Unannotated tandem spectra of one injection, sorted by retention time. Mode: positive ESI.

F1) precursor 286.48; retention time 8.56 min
{"mz_array": [251.41, 269.44, 233.38, 245.38, 101.16, 197.33, 107.19, 215.36, 123.24, 173.30, 129.18, 127.20, 121.22, 286.50, 175.29, 133.23], "intensity_array": [100, 92, 64, 41, 35, 31, 30, 25, 20, 18, 16, 14, 14, 12, 12, 12]}

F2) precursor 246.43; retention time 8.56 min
{"mz_array": [246.43, 246.49, 246.39, 122.23, 228.36, 164.28, 136.26, 177.15, 140.25, 246.47, 115.09, 121.22, 94.17, 93.16, 182.31, 81.15, 146.25, 79.13, 56.08, 103.00, 161.93, 202.99], "intensity_array": [100, 49, 31, 23, 14, 11, 9, 9, 9, 9, 8, 7, 7, 5, 5, 5, 5, 4, 2, 2, 2, 2]}

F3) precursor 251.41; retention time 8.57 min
{"mz_array": [251.41, 59.11, 173.54, 233.38, 107.19, 101.16, 139.21, 55.11, 95.18, 93.16, 166.26, 173.30, 105.17, 81.15, 215.36, 121.22, 137.05], "intensity_array": [100, 41, 34, 33, 24, 21, 14, 13, 12, 11, 11, 11, 10, 10, 10, 9, 5]}

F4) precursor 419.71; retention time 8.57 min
{"mz_array": [419.71, 123.18, 149.17, 173.54, 71.16, 173.55, 152.21, 85.19, 201.31, 419.66, 97.20, 419.62, 125.22, 202.32, 171.31, 402.62, 150.23, 279.51, 129.18, 231.98, 231.91, 306.29], "intensity_array": [100, 79, 33, 21, 20, 16, 14, 12, 11, 10, 9, 9, 8, 7, 7, 6, 6, 6, 5, 4, 4, 4]}

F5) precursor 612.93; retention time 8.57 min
{"mz_array": [415.64, 245.38, 227.35, 189.30, 416.65, 231.35, 125.22, 171.27, 259.41, 246.39, 203.33, 173.55, 173.54, 213.32, 247.89, 307.70, 146.86, 339.16, 146.85, 385.40, 136.68, 109.65], "intensity_array": [100, 95, 57, 26, 24, 15, 13, 13, 13, 9, 8, 7, 7, 7, 6, 6, 6, 6, 6, 5, 5, 5]}

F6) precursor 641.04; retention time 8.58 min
{"mz_array": [641.04, 173.54, 136.25, 241.32, 158.19, 279.23, 134.41, 108.53, 199.90, 541.78, 263.28, 269.69, 616.25, 357.16, 117.23, 384.77, 79.08, 410.69, 227.35, 98.05, 143.31, 339.51], "intensity_array": [100, 56, 28, 6, 6, 6, 6, 5, 5, 5, 5, 5, 5, 5, 5, 5, 5, 5, 5, 5, 5, 5]}

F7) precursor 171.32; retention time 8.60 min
{"mz_array": [171.32, 72.12, 89.16, 55.11, 83.17, 70.13, 130.29, 131.10, 146.85, 93.16, 130.22, 146.85, 57.13, 52.19, 52.90, 86.39, 109.09, 140.40, 149.83, 115.21, 106.61, 171.02], "intensity_array": [100, 86, 52, 27, 25, 9, 9, 6, 4, 4, 4, 4, 3, 3, 3, 3, 3, 3, 3, 3, 3, 3]}

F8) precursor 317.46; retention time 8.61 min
{"mz_array": [229.36, 257.38, 289.44, 271.41, 299.44, 317.46, 255.40, 317.54, 230.36, 152.22, 201.34, 290.45, 173.54, 173.55, 243.39, 85.15, 65.93, 259.31, 97.00, 130.10, 123.91], "intensity_array": [100, 59, 53, 39, 31, 20, 10, 9, 9, 6, 6, 5, 5, 4, 4, 4, 3, 3, 2, 2, 2]}

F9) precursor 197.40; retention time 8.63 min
{"mz_array": [197.40, 116.08, 114.08, 116.09, 173.54, 113.09, 71.13, 81.15, 73.01, 91.04, 75.01, 133.23, 55.61, 97.05, 143.92, 173.48, 78.82, 156.29, 137.23, 148.45, 98.06, 103.01], "intensity_array": [100, 23, 15, 12, 12, 8, 7, 7, 7, 6, 5, 5, 5, 5, 5, 5, 5, 5, 5, 4, 4, 4]}

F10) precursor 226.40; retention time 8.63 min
{"mz_array": [226.40, 180.35, 118.10, 141.14, 83.17, 163.31, 81.15, 117.09, 173.54, 55.11, 95.18, 162.13, 226.38, 69.14, 140.13, 185.17, 107.19, 67.12, 121.22, 57.13, 198.38, 181.34], "intensity_array": [100, 64, 45, 29, 29, 28, 23, 22, 22, 21, 21, 21, 20, 18, 17, 15, 15, 14, 14, 13, 13, 13]}

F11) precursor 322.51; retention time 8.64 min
{"mz_array": [322.51, 322.56, 100.21, 195.28, 281.41, 290.50, 304.53, 222.41, 173.55, 305.48, 196.29, 280.47, 322.58, 322.59, 109.21, 173.54, 87.09, 296.16, 153.86, 117.00, 62.96, 101.07], "intensity_array": [100, 44, 40, 21, 6, 6, 4, 4, 3, 3, 3, 2, 2, 2, 2, 2, 1, 1, 1, 1, 1, 1]}

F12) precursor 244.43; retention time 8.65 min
{"mz_array": [226.40, 180.35, 244.45, 208.38, 83.17, 163.31, 173.54, 95.18, 121.22, 97.20, 81.15, 69.14, 107.19, 57.13, 97.16, 181.34, 239.92, 115.11], "intensity_array": [100, 34, 33, 22, 18, 16, 16, 14, 11, 11, 11, 10, 9, 9, 9, 8, 3, 3]}

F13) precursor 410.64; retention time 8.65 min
{"mz_array": [184.26, 104.21, 410.64, 227.39, 86.18, 173.54, 146.84, 379.45, 153.28, 185.26, 69.14, 392.61, 347.40, 146.85, 183.28, 314.38, 262.13, 104.33, 203.38, 115.34, 78.08, 75.36], "intensity_array": [100, 75, 41, 16, 14, 5, 4, 4, 4, 4, 4, 3, 3, 3, 3, 3, 2, 2, 2, 2, 2, 2]}

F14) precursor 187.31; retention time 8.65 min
{"mz_array": [88.11, 187.31, 83.17, 55.11, 105.15, 142.21], "intensity_array": [100, 44, 28, 16, 4, 3]}

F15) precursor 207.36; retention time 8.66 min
{"mz_array": [85.04, 89.15, 103.07, 126.11, 207.40, 57.13, 144.14, 180.32, 55.11, 121.10, 173.54, 207.34, 109.14, 189.32, 133.22, 207.31, 147.26, 161.26, 105.17, 207.36, 179.28, 167.18], "intensity_array": [100, 29, 23, 20, 17, 14, 14, 9, 9, 8, 8, 6, 5, 5, 5, 5, 4, 3, 3, 3, 3, 3]}

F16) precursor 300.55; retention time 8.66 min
{"mz_array": [172.30, 140.25, 95.18, 300.55, 97.20, 287.39, 173.31, 173.54, 123.20], "intensity_array": [100, 25, 11, 6, 6, 4, 3, 3, 2]}

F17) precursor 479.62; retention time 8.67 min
{"mz_array": [293.31, 479.62, 311.34, 334.38, 248.21, 166.05, 189.17, 479.70, 294.32, 173.54, 146.85, 479.73, 266.24, 152.11, 134.01, 106.62, 146.86, 253.58, 163.21, 146.83, 378.98, 112.58], "intensity_array": [100, 57, 26, 18, 11, 9, 8, 7, 6, 6, 5, 5, 5, 4, 4, 3, 3, 3, 3, 3, 3, 3]}

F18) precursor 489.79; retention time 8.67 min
{"mz_array": [221.32, 489.79, 173.54, 222.33, 489.73, 207.29, 328.58, 449.81, 149.24, 137.18, 100.21, 102.81, 196.11, 239.07, 106.17, 275.93, 159.10, 127.24, 148.86, 204.90, 240.21, 69.94], "intensity_array": [100, 62, 22, 10, 9, 7, 7, 6, 6, 5, 5, 5, 5, 5, 4, 4, 4, 4, 4, 4, 4, 4]}

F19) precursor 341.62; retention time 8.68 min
{"mz_array": [341.62, 89.15, 145.27, 295.57, 139.15, 142.30, 169.34, 142.26, 341.51, 173.54, 109.21, 99.18, 197.25, 73.14, 155.26, 196.33, 228.39, 279.44, 99.08, 301.37, 146.85, 229.19], "intensity_array": [100, 58, 29, 13, 13, 13, 12, 10, 9, 9, 8, 7, 6, 5, 5, 5, 4, 4, 4, 3, 3, 3]}

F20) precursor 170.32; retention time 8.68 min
{"mz_array": [170.32, 72.15, 115.09, 86.18, 55.99, 129.08, 138.12, 170.26, 71.16, 55.11, 57.13, 108.72, 61.06, 100.55, 82.06, 112.64, 170.23, 151.73, 66.42, 167.36, 60.45, 50.77], "intensity_array": [100, 13, 10, 10, 6, 5, 4, 3, 3, 3, 2, 2, 2, 2, 2, 2, 2, 2, 2, 2, 2, 2]}

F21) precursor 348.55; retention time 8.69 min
{"mz_array": [348.55, 348.60, 173.54, 307.46, 249.37, 248.36, 330.57, 348.53, 307.58, 107.19, 145.24, 113.17, 109.21, 102.19, 316.54, 330.53, 100.97, 184.91, 113.01, 301.71], "intensity_array": [100, 28, 14, 12, 10, 10, 9, 8, 7, 6, 5, 5, 5, 5, 5, 5, 5, 5, 4, 4]}

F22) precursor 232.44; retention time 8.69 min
{"mz_array": [232.44, 106.07, 173.54, 232.40, 150.10, 168.13, 129.22, 191.17, 174.30, 232.34, 101.25, 77.15, 172.04, 171.26, 57.79, 138.96, 147.14, 92.88, 74.43], "intensity_array": [100, 13, 11, 6, 5, 5, 4, 3, 3, 3, 2, 2, 2, 2, 2, 2, 2, 2, 2]}

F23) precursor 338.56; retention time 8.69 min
{"mz_array": [338.56, 173.54, 173.55, 70.13, 109.21, 321.49, 338.60, 289.43, 303.46, 172.99, 115.86, 285.43, 121.22, 100.21, 173.56, 292.69, 149.24, 101.87, 338.54, 123.20, 79.09, 88.12], "intensity_array": [100, 23, 19, 10, 9, 8, 8, 7, 6, 6, 6, 5, 5, 5, 5, 5, 5, 5, 5, 5, 4, 4]}

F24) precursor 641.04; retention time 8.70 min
{"mz_array": [641.04, 136.25, 173.54, 146.85, 184.26, 78.62, 89.11, 146.86, 93.71, 89.66, 101.08, 154.62, 92.63, 241.87, 146.84], "intensity_array": [100, 26, 12, 7, 7, 5, 5, 5, 5, 5, 5, 5, 5, 5, 5]}

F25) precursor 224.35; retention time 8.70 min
{"mz_array": [224.35, 114.08, 93.16, 165.22, 160.13, 132.11, 155.14, 121.18, 183.17, 142.10, 79.13, 58.12, 91.14, 60.14, 95.14, 156.13, 73.01, 201.17, 57.00, 119.17, 179.17, 91.04], "intensity_array": [100, 65, 55, 41, 31, 28, 27, 26, 23, 22, 18, 14, 10, 8, 6, 6, 6, 6, 5, 4, 3, 3]}

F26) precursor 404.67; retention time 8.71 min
{"mz_array": [136.20, 404.67, 137.20, 386.64, 251.45], "intensity_array": [100, 58, 3, 3, 2]}

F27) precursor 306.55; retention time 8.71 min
{"mz_array": [306.55, 274.49, 288.52, 306.51, 275.49, 246.47, 137.20, 173.54, 118.02, 68.04], "intensity_array": [100, 14, 4, 2, 1, 1, 1, 1, 1, 1]}

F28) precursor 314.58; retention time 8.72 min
{"mz_array": [172.30, 142.30, 154.28, 314.58, 149.21, 109.21, 215.26, 173.31, 69.14, 187.20, 143.30, 137.23, 155.28, 175.19], "intensity_array": [100, 52, 41, 10, 10, 9, 9, 4, 4, 4, 3, 2, 2, 2]}

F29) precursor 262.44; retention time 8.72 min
{"mz_array": [216.39, 262.44, 262.48, 262.51, 173.54, 244.45, 176.32, 147.25, 217.39, 149.21, 262.50], "intensity_array": [100, 42, 11, 8, 7, 7, 6, 3, 3, 2, 2]}

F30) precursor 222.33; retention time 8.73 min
{"mz_array": [222.33, 222.37, 58.12, 124.20, 194.35, 119.17, 178.30, 135.18, 163.20, 91.14, 112.08, 140.10, 118.16, 222.41, 138.23, 181.30, 59.13, 173.55, 141.10, 158.13, 149.21, 163.27], "intensity_array": [100, 64, 44, 40, 38, 34, 29, 28, 27, 25, 24, 13, 11, 11, 9, 7, 7, 7, 6, 5, 5, 5]}

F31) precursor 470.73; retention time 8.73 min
{"mz_array": [470.73, 317.46, 285.41, 408.62, 257.38, 318.47, 425.66, 453.69, 409.63, 286.41, 258.39, 421.63, 454.69, 173.55, 173.54, 376.56, 426.67, 393.61, 243.35, 347.46], "intensity_array": [100, 86, 69, 56, 52, 18, 15, 14, 14, 11, 8, 6, 5, 5, 4, 4, 4, 4, 3, 3]}

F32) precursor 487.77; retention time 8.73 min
{"mz_array": [317.46, 470.73, 285.41, 318.47, 471.74, 173.55, 327.58, 257.38, 453.69, 408.62, 173.54, 487.80, 425.66, 286.41, 122.01, 345.50, 360.00, 487.84, 273.59, 288.34, 69.17, 208.84], "intensity_array": [100, 68, 58, 28, 27, 21, 19, 19, 10, 9, 9, 8, 7, 6, 5, 5, 5, 5, 5, 5, 5, 4]}

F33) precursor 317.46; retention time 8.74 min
{"mz_array": [257.38, 285.41, 99.14, 229.36, 258.39, 317.57, 317.46, 317.54, 203.31, 257.35, 221.34, 167.27, 175.29, 173.54, 215.26, 317.50, 146.85, 295.58, 146.85, 311.91, 146.83, 292.19], "intensity_array": [100, 28, 23, 17, 12, 12, 11, 11, 8, 7, 7, 7, 6, 6, 5, 5, 5, 4, 4, 4, 3, 3]}

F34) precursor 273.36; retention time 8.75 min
{"mz_array": [215.26, 175.19, 187.20, 117.19, 115.17, 173.54, 57.09, 273.44, 273.36, 107.16, 99.08, 205.23, 216.26, 99.18, 135.21, 256.33, 197.23, 95.14, 232.40, 228.36, 210.36, 273.45], "intensity_array": [100, 67, 54, 11, 8, 7, 5, 5, 5, 4, 4, 4, 3, 3, 3, 3, 3, 3, 3, 2, 2, 2]}

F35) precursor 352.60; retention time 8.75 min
{"mz_array": [320.54, 321.54, 288.48, 173.54, 198.28, 352.60, 99.14, 257.35, 317.43, 289.49, 352.58, 209.32, 203.31, 221.34, 352.67, 206.32], "intensity_array": [100, 19, 13, 7, 5, 5, 4, 4, 3, 3, 3, 3, 3, 2, 2, 2]}

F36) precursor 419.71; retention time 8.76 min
{"mz_array": [419.71, 94.16, 123.18, 149.17, 71.16, 152.21, 83.17, 419.62, 85.19, 125.22, 402.62, 171.31, 109.21, 201.31, 419.66, 173.54, 113.17, 146.85, 149.28, 127.24, 146.84, 241.91], "intensity_array": [100, 90, 73, 28, 27, 16, 11, 11, 10, 10, 9, 8, 8, 8, 8, 7, 6, 6, 6, 5, 5, 5]}

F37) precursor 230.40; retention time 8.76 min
{"mz_array": [198.35, 135.25, 69.14, 153.28, 152.29, 173.54, 93.16, 128.13, 107.19, 230.38, 170.32, 163.27, 95.18, 230.42, 67.12, 57.13, 111.19, 159.89, 77.89, 122.09, 153.81, 63.03], "intensity_array": [100, 28, 22, 20, 17, 15, 13, 10, 10, 9, 8, 8, 7, 6, 6, 6, 5, 4, 4, 4, 4, 3]}

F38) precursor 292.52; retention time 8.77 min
{"mz_array": [292.52, 251.30, 178.34, 173.54, 192.37, 183.28, 81.15, 269.32, 101.16, 137.23, 260.46, 95.14, 292.48, 99.14, 109.17, 274.49, 219.32, 165.25, 83.09, 266.26, 128.10, 144.13], "intensity_array": [100, 14, 11, 9, 9, 6, 5, 5, 4, 4, 4, 4, 4, 4, 4, 4, 3, 3, 2, 2, 2, 2]}

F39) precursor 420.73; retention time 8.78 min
{"mz_array": [420.73, 94.16, 152.21, 173.54, 171.31, 153.19, 125.22, 149.17, 420.68, 123.18, 113.17, 71.16, 99.18, 146.85, 95.16, 73.01, 420.70, 97.20, 367.55, 277.49, 258.58, 89.21], "intensity_array": [100, 100, 22, 15, 9, 8, 7, 7, 6, 5, 4, 4, 4, 4, 4, 4, 4, 4, 4, 4, 4, 3]}

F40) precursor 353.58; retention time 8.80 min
{"mz_array": [353.58, 173.54, 353.63, 209.32, 353.54, 163.24, 321.54, 109.21, 124.20, 319.47, 101.16, 348.04, 353.67, 119.20, 107.19, 93.16, 144.09, 125.18, 262.55, 271.33], "intensity_array": [100, 30, 30, 11, 10, 9, 8, 8, 7, 7, 6, 6, 6, 5, 5, 5, 5, 5, 5, 5]}

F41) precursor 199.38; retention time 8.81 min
{"mz_array": [74.17, 199.38, 100.17, 115.09, 55.99, 138.12, 83.17, 72.12, 55.11, 159.12, 136.08, 173.54, 177.15, 117.22], "intensity_array": [100, 40, 26, 14, 8, 7, 7, 7, 6, 4, 3, 3, 2, 2]}

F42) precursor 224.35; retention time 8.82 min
{"mz_array": [224.35, 93.16, 114.08, 165.22, 132.11, 160.13, 155.14, 121.18, 183.17, 79.13, 142.10, 58.12, 91.14, 224.41, 60.14, 73.01, 156.13, 95.14, 119.17, 201.17, 57.00, 179.17], "intensity_array": [100, 67, 65, 42, 30, 28, 26, 26, 22, 19, 19, 15, 10, 9, 8, 7, 7, 7, 7, 5, 5, 4]}

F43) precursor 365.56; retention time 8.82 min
{"mz_array": [333.50, 365.56, 287.45, 334.50, 305.48, 365.64, 212.33, 273.46, 269.42, 223.37, 365.59, 145.24, 95.18, 288.45, 161.26, 147.23, 277.08, 190.22, 146.86, 146.85, 365.68, 106.95], "intensity_array": [100, 60, 30, 20, 7, 7, 7, 7, 7, 5, 5, 5, 5, 4, 4, 4, 3, 3, 3, 3, 3, 3]}

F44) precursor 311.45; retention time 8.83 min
{"mz_array": [311.45, 209.32, 161.26, 173.55, 135.18, 311.47, 173.54, 237.35, 279.40, 311.49, 311.58, 69.14, 223.35, 93.16, 131.22, 293.50, 95.18, 195.96, 264.97, 303.31, 305.13], "intensity_array": [100, 46, 43, 41, 35, 26, 25, 22, 19, 19, 15, 13, 12, 11, 10, 10, 10, 7, 6, 6, 6]}

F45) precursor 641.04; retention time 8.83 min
{"mz_array": [641.04, 136.25, 173.55, 173.54, 151.67, 259.41, 443.70, 626.12, 146.85, 244.72, 336.60, 148.76, 87.68, 93.99, 330.26, 141.74, 100.97], "intensity_array": [100, 25, 11, 9, 5, 5, 5, 5, 5, 5, 4, 4, 4, 4, 4, 4, 4]}

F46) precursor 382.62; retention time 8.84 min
{"mz_array": [103.18, 187.28, 161.28, 129.18, 101.16, 382.61, 104.18, 359.38, 173.54, 188.29, 173.55, 115.19, 347.53, 382.67, 87.13, 162.28], "intensity_array": [100, 49, 18, 12, 11, 6, 5, 4, 4, 3, 3, 3, 3, 3, 2, 2]}

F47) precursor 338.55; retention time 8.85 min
{"mz_array": [187.28, 117.21, 129.18, 101.16, 175.31, 173.54, 303.46, 173.55, 137.23, 338.57, 321.49, 109.21, 188.29, 338.64, 338.53, 302.47, 244.93, 223.27, 120.14, 67.10], "intensity_array": [100, 95, 28, 24, 21, 17, 11, 10, 8, 7, 7, 7, 7, 7, 7, 6, 5, 4, 4, 3]}

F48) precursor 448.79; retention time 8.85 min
{"mz_array": [136.25, 448.79, 137.25, 173.54, 136.20, 448.75, 81.15, 166.24, 125.22, 146.85, 83.17, 67.12, 99.18, 448.68, 163.27, 146.86, 146.84, 314.26, 100.21, 374.41, 225.86, 278.53], "intensity_array": [100, 35, 7, 6, 5, 4, 4, 4, 3, 3, 3, 3, 3, 3, 3, 3, 3, 2, 2, 2, 2, 2]}

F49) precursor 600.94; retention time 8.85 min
{"mz_array": [265.52, 339.63, 357.65, 247.49, 340.63, 266.52, 358.66, 121.22, 135.25, 173.54, 283.54, 81.15, 149.28, 109.21, 95.18, 83.17, 248.49, 97.20, 565.87, 78.05, 135.88, 307.31], "intensity_array": [100, 93, 75, 41, 24, 19, 19, 18, 16, 15, 13, 12, 11, 11, 10, 9, 9, 9, 6, 3, 3, 3]}

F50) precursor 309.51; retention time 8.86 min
{"mz_array": [273.46, 59.11, 291.48, 309.56, 119.20, 245.43, 161.26, 263.46, 173.54, 133.23, 309.51, 105.17, 274.46, 93.16, 123.20, 255.43, 58.90], "intensity_array": [100, 46, 45, 28, 18, 17, 15, 14, 13, 13, 10, 9, 9, 8, 8, 8, 3]}

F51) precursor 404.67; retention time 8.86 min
{"mz_array": [136.20, 404.67, 137.20, 386.64], "intensity_array": [100, 60, 4, 3]}

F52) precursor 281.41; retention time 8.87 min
{"mz_array": [281.41, 263.51, 281.54, 151.27, 249.48, 281.38, 173.55, 109.21, 221.34, 81.15, 249.40, 210.34, 245.40, 99.14, 263.42, 173.36, 147.06, 173.79, 159.99, 116.97, 102.01, 126.00], "intensity_array": [100, 17, 15, 6, 5, 5, 4, 3, 2, 2, 2, 2, 2, 2, 2, 2, 2, 2, 1, 1, 1, 1]}

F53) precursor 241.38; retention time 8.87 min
{"mz_array": [111.15, 181.30, 153.28, 191.30, 163.27, 83.13, 227.35, 135.25, 160.13, 67.12, 132.11, 121.22, 209.32, 111.19, 93.16, 145.24, 116.09, 55.07, 107.19, 81.15, 201.19, 178.16], "intensity_array": [100, 94, 90, 74, 64, 57, 46, 45, 45, 38, 33, 33, 32, 28, 26, 26, 25, 24, 17, 17, 11, 10]}

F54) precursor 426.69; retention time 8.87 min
{"mz_array": [147.25, 187.28, 103.18, 101.16, 129.18, 426.69, 173.54, 291.48, 165.28, 426.67, 269.48, 85.19, 426.76, 188.29, 147.21, 111.15, 109.21, 161.22, 418.43, 391.60], "intensity_array": [100, 88, 51, 30, 26, 20, 16, 13, 12, 11, 8, 8, 6, 6, 5, 5, 5, 5, 5, 5]}

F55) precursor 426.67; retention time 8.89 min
{"mz_array": [147.25, 187.28, 103.18, 173.54, 101.16, 129.18, 426.67, 291.48, 100.21, 188.29, 426.76, 409.65, 71.16, 165.28, 111.15, 155.26, 94.08, 65.26, 305.83, 147.21, 139.04, 138.99], "intensity_array": [100, 70, 45, 45, 25, 24, 19, 17, 14, 13, 11, 9, 8, 8, 8, 7, 7, 6, 6, 6, 6, 6]}

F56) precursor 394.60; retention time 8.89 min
{"mz_array": [69.10, 394.61, 173.54, 155.22, 87.13, 394.74, 291.43, 205.31, 119.19, 101.16, 173.25, 173.55, 259.37, 394.69, 127.24, 394.65, 213.38, 99.74, 93.16, 391.15, 157.87, 243.25], "intensity_array": [100, 43, 32, 31, 24, 16, 16, 16, 15, 14, 12, 11, 9, 9, 7, 7, 7, 6, 6, 5, 5, 5]}

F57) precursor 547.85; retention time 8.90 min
{"mz_array": [547.85, 173.54, 305.44, 313.34, 547.78, 131.39, 547.92, 105.05, 190.72, 182.93, 90.83, 279.38, 105.57, 93.22], "intensity_array": [100, 27, 7, 5, 5, 5, 5, 5, 5, 5, 4, 4, 4, 4]}

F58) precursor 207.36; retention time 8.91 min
{"mz_array": [85.04, 89.15, 207.34, 126.11, 109.17, 144.14, 167.18, 111.19, 103.07, 189.31, 57.13, 119.20, 207.40, 147.26, 55.11, 151.22, 165.29, 171.29, 121.10, 207.38, 173.55, 105.17], "intensity_array": [100, 31, 26, 23, 23, 20, 18, 18, 16, 13, 13, 10, 10, 10, 9, 9, 9, 8, 8, 8, 7, 7]}

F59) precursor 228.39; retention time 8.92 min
{"mz_array": [130.22, 70.13, 120.09, 126.14, 164.13, 228.46, 119.09, 173.54, 164.10, 95.18, 228.26, 143.13, 71.16, 168.30, 81.15, 109.21, 102.07, 146.10, 228.39, 115.09, 142.12, 211.38], "intensity_array": [100, 80, 66, 35, 34, 33, 31, 28, 21, 19, 17, 16, 15, 14, 14, 14, 13, 13, 12, 11, 10, 8]}

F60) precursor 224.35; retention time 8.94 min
{"mz_array": [224.35, 93.16, 114.08, 165.22, 132.11, 160.13, 155.14, 121.18, 183.17, 142.10, 79.13, 58.12, 60.14, 91.14, 173.54, 156.13, 201.17, 95.14, 119.17, 57.00, 73.01, 178.13], "intensity_array": [100, 65, 61, 36, 31, 29, 29, 23, 22, 21, 17, 13, 10, 10, 7, 7, 7, 5, 5, 5, 5, 5]}

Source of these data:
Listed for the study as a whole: Synechococcus, environmental samples
Acquired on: Orbitrap ID-X
Material: algal extract
Method: Orbitrap ID-X, positive mode, MS2
Extract: PPL solid-phase extraction
Dataset: DOM Interlab-LCMS 2021 - lab13
Accession: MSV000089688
